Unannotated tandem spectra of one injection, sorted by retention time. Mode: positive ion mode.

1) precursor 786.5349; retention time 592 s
121.0785=4, 123.0914=11, 124.0867=100, 125.0836=27, 383.1408=10, 439.2067=15, 495.2591=15, 496.2597=5
551.3275=13, 552.3289=5, 607.3923=13, 663.4553=49, 664.4584=20, 786.5425=9

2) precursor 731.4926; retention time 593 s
383.1623=16, 407.4525=10, 408.4781=13, 439.2126=10, 494.2340=12, 495.2527=12, 607.3895=10, 663.4105=9
663.4535=18, 664.4785=13, 686.4353=33, 687.4500=42, 688.4351=10, 731.4952=100

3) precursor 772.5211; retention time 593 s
83.0783=8, 95.0901=9, 109.0802=29, 110.0713=12, 111.0928=14, 114.0951=13, 178.9991=29, 231.9944=9
437.2676=11, 495.2646=9, 607.3921=11, 663.4542=37, 769.6819=69, 770.6801=100

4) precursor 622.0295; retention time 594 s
287.9492=12, 289.9524=9, 310.9392=6, 327.9629=9, 370.1953=8, 373.9643=9, 447.4364=7, 476.0001=8
494.0157=5, 540.0140=10, 541.0122=8, 557.9295=11, 567.3257=9, 622.0300=100

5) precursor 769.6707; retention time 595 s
164.9859=8, 179.0035=18, 180.9764=5, 194.9933=16, 197.0111=6, 198.9951=9, 210.9907=10, 213.0094=8
221.0083=4, 228.9979=7, 435.2833=8, 533.3974=5, 767.8314=5, 769.6727=100

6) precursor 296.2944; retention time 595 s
97.0993=40, 197.1051=29, 254.1602=22, 254.2761=31, 265.1457=14, 277.2272=19, 281.6958=16, 283.0939=10
294.2805=16, 296.2974=100

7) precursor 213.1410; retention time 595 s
170.1905=8, 197.0964=22, 213.1401=100

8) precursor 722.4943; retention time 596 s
307.1129=12, 400.1603=12, 431.2663=12, 495.2704=50, 496.2637=21, 552.3347=21, 607.3853=18, 608.3882=20
663.4503=100, 664.4628=37, 665.4764=15, 685.4358=36, 685.4874=18, 720.6053=13

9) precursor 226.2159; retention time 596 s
97.0995=36, 100.1094=9, 112.1117=51, 184.2074=100, 210.1088=14

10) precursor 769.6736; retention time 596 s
164.9853=8, 179.0009=10, 194.9956=9, 196.9897=4, 197.0115=7, 213.0081=5, 229.0022=4, 230.9977=5
236.0234=6, 252.0243=4, 436.2832=5, 766.8136=4, 767.8120=5, 769.6722=100

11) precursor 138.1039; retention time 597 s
110.0708=13, 121.9678=8, 138.1020=100

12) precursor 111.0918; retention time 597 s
82.9410=6, 111.0909=100

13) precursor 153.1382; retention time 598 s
111.9683=3, 153.1390=100

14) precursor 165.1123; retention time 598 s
83.0561=10, 106.0684=6, 107.0581=12, 110.0985=8, 121.0777=3, 123.0937=6, 124.0879=21, 125.0819=8
126.9710=10, 129.9934=9, 134.0724=8, 148.0909=20, 165.1134=100

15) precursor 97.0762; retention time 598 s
87.0029=23, 97.0770=100

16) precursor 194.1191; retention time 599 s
97.9613=37, 107.0614=29, 110.0709=29, 135.0705=30, 136.0906=38, 141.9640=21, 148.9792=30, 152.1401=26
172.9024=23, 172.9545=23, 180.9616=27, 182.0352=54, 194.1212=100

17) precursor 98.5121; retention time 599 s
74.9380=3, 77.9980=36, 79.0012=6, 82.9966=20, 87.0034=100, 88.0057=8, 90.0085=7, 90.9391=3
90.9866=5, 96.0097=29, 97.0079=23

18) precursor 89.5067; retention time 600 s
77.0032=1, 77.9998=8, 78.9993=1, 82.9970=7, 86.0052=2, 87.0038=100, 88.0029=15

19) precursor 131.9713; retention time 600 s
88.0036=18, 90.9116=15, 90.9744=14, 98.9638=32, 103.9558=14, 105.9371=20, 111.0180=31, 112.0165=29
113.9633=100, 116.9738=10, 120.0293=11, 121.9668=49, 124.9636=13, 131.9736=32

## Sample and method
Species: Homo sapiens
MS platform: maXis
Study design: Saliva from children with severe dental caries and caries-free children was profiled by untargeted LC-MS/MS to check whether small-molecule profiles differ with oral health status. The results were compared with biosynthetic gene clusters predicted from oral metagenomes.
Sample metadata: dentition stage: Mixed; method: C18 reverse phase, ESI positive, maXis; material: saliva; clinical group: severe dental caries; extract: methanol-water (4:1)
Dataset: Children Saliva
Accession: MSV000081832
